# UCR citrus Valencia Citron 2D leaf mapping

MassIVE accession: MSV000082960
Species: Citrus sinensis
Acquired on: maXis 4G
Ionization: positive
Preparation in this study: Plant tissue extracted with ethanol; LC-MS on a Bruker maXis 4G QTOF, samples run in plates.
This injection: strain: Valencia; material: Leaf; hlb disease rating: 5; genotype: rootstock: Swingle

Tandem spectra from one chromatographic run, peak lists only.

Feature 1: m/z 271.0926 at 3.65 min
77.037 4
105.032 42
107.088 4
113.060 4
121.093 3
123.038 3
127.024 4
137.065 4
153.097 4
157.107 4
160.974 4
163.036 2
177.007 3
179.000 3
185.096 4
189.055 5
193.004 3
201.155 3
204.045 4
213.095 4
215.022 10
219.148 5
227.079 2
229.075 3
236.053 5
237.184 3
248.985 5
253.135 4
256.140 4
257.033 4
261.117 4
265.021 3
266.043 2
266.965 2
266.995 5
271.091 100

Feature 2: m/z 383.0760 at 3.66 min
105.033 100
111.079 23
123.079 16
137.047 15
155.085 14
158.997 10
159.077 12
159.118 11
165.041 16
177.084 11
187.037 12
188.043 11
201.054 23
204.019 14
204.081 11
236.141 17
247.096 10
247.130 12
249.163 11
251.816 14
264.126 15
274.138 18
281.194 16
283.091 11
293.091 11
298.124 12
303.104 12
308.146 15
312.085 11
317.214 19
321.082 11
363.164 11
363.215 33
364.373 12
381.135 10
383.073 32

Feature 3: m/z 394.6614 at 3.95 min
97.060 11
99.047 8
133.099 22
135.114 9
155.087 8
157.010 12
171.120 11
181.033 11
183.119 8
197.130 12
199.109 8
229.120 11
234.110 12
244.100 8
245.151 9
249.110 15
251.107 22
258.116 27
269.043 8
269.151 8
270.096 7
270.139 53
270.190 7
271.091 10
271.138 8
279.142 100
281.188 8
286.111 11
288.145 12
295.180 8
303.127 9
313.141 15
322.144 25
331.148 11
383.151 27
383.656 8

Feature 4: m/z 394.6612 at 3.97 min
79.052 9
95.088 10
115.077 10
153.007 11
159.034 15
175.039 17
177.076 9
181.106 9
187.150 9
197.000 13
205.048 14
209.125 9
215.066 13
225.105 11
231.023 10
233.074 9
233.114 13
237.124 10
249.259 9
251.077 9
258.118 21
261.129 9
270.139 53
273.141 9
279.143 100
279.267 9
280.149 9
281.687 12
301.099 12
301.151 9
311.177 12
322.151 17
340.117 27
374.685 14
383.146 23
383.652 9

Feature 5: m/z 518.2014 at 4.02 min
105.031 17
133.052 5
133.096 3
145.101 3
147.044 3
147.118 4
152.103 4
185.040 4
198.068 3
207.061 5
224.105 100
225.108 21
233.125 3
235.162 4
242.115 38
243.120 3
247.126 3
283.099 4
336.151 3
515.889 3
516.138 3
518.206 5

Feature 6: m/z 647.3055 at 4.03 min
143.085 5
157.099 3
173.094 3
173.130 4
175.072 3
177.091 3
211.110 3
235.151 3
295.168 4
305.156 3
321.179 8
323.196 8
337.105 5
337.215 4
339.198 5
347.203 9
351.163 3
365.202 4
383.221 15
389.212 4
407.220 14
425.233 18
426.238 7
443.241 18
444.242 10
483.310 4
485.159 4
485.252 100
486.258 26
647.306 44

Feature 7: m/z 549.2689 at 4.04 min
121.104 13
145.046 9
145.102 13
172.074 9
195.115 10
215.094 8
229.117 9
243.141 9
255.148 10
259.099 9
264.169 8
271.082 8
279.047 8
283.089 16
284.093 11
337.112 11
367.231 12
384.111 8
388.054 11
397.208 11
411.232 9
417.186 10
429.224 12
436.683 10
445.208 9
451.212 20
453.214 9
469.223 14
471.236 100
472.239 22
473.181 10
489.250 14
498.505 9
546.214 9
547.170 9
549.264 55

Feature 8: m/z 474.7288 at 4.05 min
81.067 3
114.060 3
121.028 4
122.066 4
147.083 3
153.068 3
161.056 6
180.094 3
198.120 3
211.115 3
224.105 7
233.023 3
237.104 3
257.081 4
281.157 4
305.131 4
339.656 4
344.165 4
351.801 3
394.086 3
399.689 3
402.189 4
413.111 4
427.217 5
433.203 3
438.198 3
446.096 3
447.732 4
451.720 6
459.743 5
465.722 13
472.167 4
473.112 3
473.164 3
473.219 18
474.729 100

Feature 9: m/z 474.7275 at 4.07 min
112.118 2
121.063 3
131.048 3
134.056 3
137.060 3
145.048 2
149.090 3
161.056 4
177.007 3
224.106 2
243.103 2
249.069 2
285.150 3
305.103 2
354.093 2
357.711 2
359.199 3
360.662 3
376.157 3
386.678 2
402.197 2
411.705 3
413.184 4
429.214 3
438.204 3
445.725 4
452.180 2
455.214 2
457.222 3
459.731 4
460.725 5
465.719 11
466.225 7
473.135 3
473.215 9
474.728 100

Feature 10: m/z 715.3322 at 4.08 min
85.026 3
127.038 8
151.075 4
152.072 5
157.100 5
161.127 4
189.050 3
203.105 3
207.064 4
225.146 6
243.154 4
287.126 3
353.177 4
357.082 4
359.091 6
359.686 4
385.166 3
434.156 6
442.237 3
447.300 3
455.197 3
472.710 4
474.734 8
475.237 5
553.276 4
566.184 3
662.244 3
697.310 5
697.329 6
699.320 3
703.830 3
712.165 6
712.828 3
713.280 6
713.747 4
715.329 100

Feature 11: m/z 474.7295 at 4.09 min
185.099 3
219.098 2
227.025 2
243.099 2
244.107 2
249.073 6
304.111 2
314.061 2
315.152 2
321.126 2
335.095 2
335.171 2
337.154 2
339.676 2
355.153 2
381.681 2
386.666 2
395.187 2
411.203 4
430.219 2
431.199 2
445.727 2
446.234 2
451.722 4
452.226 3
452.717 2
459.720 9
460.227 3
460.721 5
461.226 2
465.724 9
466.220 5
467.724 2
468.244 2
473.211 5
474.729 100

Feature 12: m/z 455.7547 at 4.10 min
86.096 100
94.053 16
156.088 16
176.050 18
189.038 15
195.110 23
205.161 14
224.110 15
233.123 34
242.110 26
261.111 16
280.029 13
311.170 21
313.184 15
321.162 13
339.164 25
342.184 16
343.171 14
349.679 32
351.123 15
356.184 14
374.736 14
385.215 18
390.201 14
397.147 14
398.200 16
399.211 19
406.224 15
406.722 19
410.231 15
416.099 13
433.196 29
433.710 20
440.407 13
443.203 25
455.752 18

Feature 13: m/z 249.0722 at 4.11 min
128.026 11
134.062 8
176.023 7
190.056 20
212.919 7
218.975 4
234.051 5
249.069 100

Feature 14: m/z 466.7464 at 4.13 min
86.095 18
128.062 5
142.076 7
145.047 7
162.132 5
163.072 7
173.128 7
175.148 10
195.120 8
203.179 15
213.100 6
213.164 12
239.103 5
242.118 6
249.060 8
258.210 5
266.164 6
285.132 5
291.149 5
297.180 5
313.672 6
333.150 6
341.182 5
344.677 6
397.229 7
406.176 6
406.717 5
417.660 6
425.196 6
432.210 6
436.132 7
442.106 5
452.754 8
453.251 13
458.231 10
466.744 100

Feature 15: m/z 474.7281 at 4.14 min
284.120 1
289.114 1
296.115 1
297.114 1
301.138 1
305.121 2
339.148 1
345.139 1
349.116 1
354.179 1
354.656 2
355.156 1
367.162 1
367.686 1
372.677 1
381.679 1
402.190 1
408.696 1
411.198 3
411.711 1
437.247 1
445.719 2
451.727 2
452.236 1
459.725 5
460.226 2
460.729 5
461.229 3
461.731 1
465.723 12
466.227 6
466.741 2
467.741 2
472.204 1
473.215 1
474.728 100

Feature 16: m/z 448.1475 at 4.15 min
127.035 5
140.987 4
158.997 8
170.999 10
177.007 8
189.005 6
195.018 3
200.108 4
201.006 8
213.083 4
219.017 11
237.025 6
243.091 6
245.107 3
257.113 4
261.025 11
264.105 5
279.037 16
291.036 5
297.046 4
306.113 6
315.119 4
316.133 3
324.123 8
333.127 6
341.209 4
369.133 4
387.139 5
393.208 4
396.080 4
396.144 100
397.148 7
417.147 7
426.155 59
426.658 22
427.156 6

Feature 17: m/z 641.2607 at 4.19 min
95.048 23
145.057 22
159.114 15
161.063 24
161.095 28
169.085 15
171.117 21
175.075 17
185.101 22
185.133 17
201.093 18
203.072 16
213.088 16
230.126 27
239.145 29
241.120 15
263.139 15
264.148 16
279.135 27
299.133 16
363.194 22
367.190 18
377.181 23
391.186 22
393.217 16
395.181 17
399.195 18
401.180 17
419.186 16
455.216 16
517.222 38
519.240 23
535.238 19
545.226 16
581.233 100
582.253 20

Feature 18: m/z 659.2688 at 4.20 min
109.027 10
127.039 13
145.063 11
161.058 30
163.069 9
187.111 11
197.093 12
199.109 10
201.125 10
205.048 11
227.141 10
230.109 9
237.127 9
241.083 9
251.137 9
261.114 8
287.091 16
305.152 9
307.166 8
355.171 11
391.185 21
393.208 23
395.184 20
409.202 12
419.186 20
437.194 43
455.209 34
456.210 12
515.219 11
555.255 16
563.226 15
581.235 22
599.253 100
600.250 45
601.259 9
659.266 60

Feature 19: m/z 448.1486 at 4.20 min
134.060 14
135.079 9
140.983 11
147.114 8
177.004 34
187.097 13
195.019 14
201.010 13
219.019 25
237.024 22
245.136 85
261.026 14
279.034 18
285.101 12
295.118 9
297.052 9
301.119 11
306.113 9
315.116 56
324.121 16
336.121 14
345.132 10
373.190 10
387.138 9
396.143 100
405.146 10
405.657 15
407.178 9
411.212 12
417.154 17
417.653 10
426.157 88
426.656 37
427.134 9
431.230 55
432.231 12

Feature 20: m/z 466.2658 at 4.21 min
111.045 8
129.055 8
145.100 4
147.066 7
169.086 6
177.003 4
187.095 21
201.007 3
212.145 3
219.018 4
227.089 11
245.137 100
246.143 9
267.119 8
315.120 6
324.136 6
330.067 3
373.186 20
374.190 5
396.147 8
426.152 21
426.655 4
427.139 3
431.233 53
432.227 16
437.164 3
466.269 5

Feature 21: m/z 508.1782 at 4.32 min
133.100 6
145.065 6
159.049 4
161.058 12
161.133 4
171.080 8
177.089 5
204.063 49
205.070 6
217.117 5
243.099 5
249.062 4
250.072 4
257.127 5
260.126 51
261.133 7
289.053 31
290.055 5
307.138 4
319.167 5
337.183 4
365.169 4
383.179 6
393.168 6
409.204 7
411.181 11
425.189 5
443.199 10
452.118 4
453.189 16
454.188 4
461.219 5
471.203 16
489.215 39
490.212 14
508.178 100

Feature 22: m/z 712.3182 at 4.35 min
95.049 10
134.058 11
149.058 10
161.052 10
163.117 9
173.092 12
185.100 10
199.111 10
217.085 11
243.100 17
281.152 10
293.162 12
301.156 9
369.201 12
375.189 12
413.194 12
437.193 17
455.204 24
465.221 12
473.218 15
485.186 11
537.258 10
555.221 11
581.240 11
599.247 22
600.246 12
613.256 17
617.272 12
641.264 21
657.257 20
659.280 43
661.284 12
677.281 11
692.271 11
709.399 9
712.316 100

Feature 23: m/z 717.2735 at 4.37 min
85.027 3
145.047 4
145.098 2
176.074 2
212.155 3
231.101 3
239.060 2
280.117 2
295.173 3
299.168 3
321.114 3
327.164 5
393.708 3
427.225 2
436.175 3
469.547 3
469.728 2
473.750 3
481.733 6
517.327 2
536.188 2
555.217 5
613.271 6
614.274 2
615.259 3
657.251 7
659.236 3
659.262 3
677.227 3
692.264 3
714.282 3
714.320 3
714.771 4
714.838 2
715.309 5
717.271 100

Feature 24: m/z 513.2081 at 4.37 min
116.985 5
127.039 5
135.078 6
147.044 25
159.124 5
168.220 4
171.084 4
187.036 5
199.145 5
201.148 5
203.064 12
206.059 4
213.152 5
229.080 5
245.076 9
254.022 4
271.136 5
289.052 7
310.157 4
324.090 4
366.100 8
397.156 8
414.228 5
435.237 4
436.115 4
437.203 6
447.789 6
452.295 4
454.430 4
471.191 13
472.202 5
498.728 7
502.694 4
511.138 6
511.193 10
513.212 100

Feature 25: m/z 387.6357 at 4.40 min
95.048 10
98.975 26
140.985 7
158.997 18
159.121 7
171.078 16
173.093 8
177.003 10
182.992 8
189.009 7
206.098 7
207.019 11
213.084 13
217.098 8
219.015 11
227.103 11
234.089 12
264.096 8
281.688 8
291.084 9
291.167 11
294.112 14
305.176 8
306.102 17
307.036 7
315.116 87
316.118 9
324.124 51
333.125 21
334.117 7
339.119 7
345.128 48
346.126 9
354.131 100
363.135 35
385.119 11

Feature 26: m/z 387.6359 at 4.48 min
97.030 13
98.975 19
116.984 20
128.989 19
134.994 14
143.086 13
145.064 19
170.995 13
171.079 20
187.159 15
189.005 15
207.063 21
231.053 13
234.092 17
243.095 23
246.095 16
255.098 12
267.093 13
273.076 13
285.110 25
287.118 13
300.117 12
302.128 12
305.189 15
306.114 39
308.048 14
315.118 100
324.120 78
325.133 22
333.129 20
336.137 19
341.124 15
345.124 34
354.141 75
379.160 13
385.121 12

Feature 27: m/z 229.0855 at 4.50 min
81.075 4
98.980 3
117.055 5
143.081 3
155.084 5
158.967 5
160.052 3
163.934 4
169.099 3
173.060 11
175.038 21
183.080 7
186.067 5
187.042 5
187.123 4
190.058 5
195.048 4
197.096 7
199.033 6
200.042 5
202.012 8
211.079 7
211.107 5
213.057 4
213.091 3
214.053 8
229.087 100

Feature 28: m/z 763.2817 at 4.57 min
127.040 18
145.050 16
147.082 14
175.076 23
182.114 14
186.099 18
201.094 16
205.047 17
215.105 25
229.089 17
231.046 44
243.101 16
245.078 26
245.118 18
246.083 18
261.179 17
305.188 16
393.211 28
401.192 17
413.179 16
437.186 23
455.212 50
469.224 16
481.294 15
485.281 15
515.223 100
516.227 41
665.363 16
685.249 35
686.260 44
745.258 15
746.271 15
760.367 17
761.258 20
761.370 17
761.411 19

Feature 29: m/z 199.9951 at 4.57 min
107.043 22
116.002 18
127.052 14
129.068 12
131.050 18
132.095 18
133.017 10
140.076 28
141.067 14
143.081 18
145.026 16
145.045 22
145.064 37
148.015 17
148.082 27
152.055 14
156.134 28
157.032 18
157.063 75
158.067 100
161.129 10
165.071 9
166.973 18
169.066 42
171.076 43
171.116 38
175.797 16
175.977 12
176.014 28
176.978 49
180.076 23
180.104 20
182.046 16
184.086 12
193.987 16
197.995 17

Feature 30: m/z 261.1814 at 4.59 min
113.057 5
117.072 5
131.050 3
132.061 7
139.045 7
153.055 7
156.054 6
161.058 5
172.085 4
175.076 4
177.054 5
189.050 20
190.062 4
191.057 3
194.044 6
201.049 6
203.071 3
203.170 4
207.060 3
209.947 5
217.127 4
219.058 6
227.063 4
231.056 4
231.147 3
234.951 4
235.081 4
236.943 4
237.943 4
238.005 3
239.054 6
239.932 3
242.150 3
243.101 4
259.097 3
261.180 100
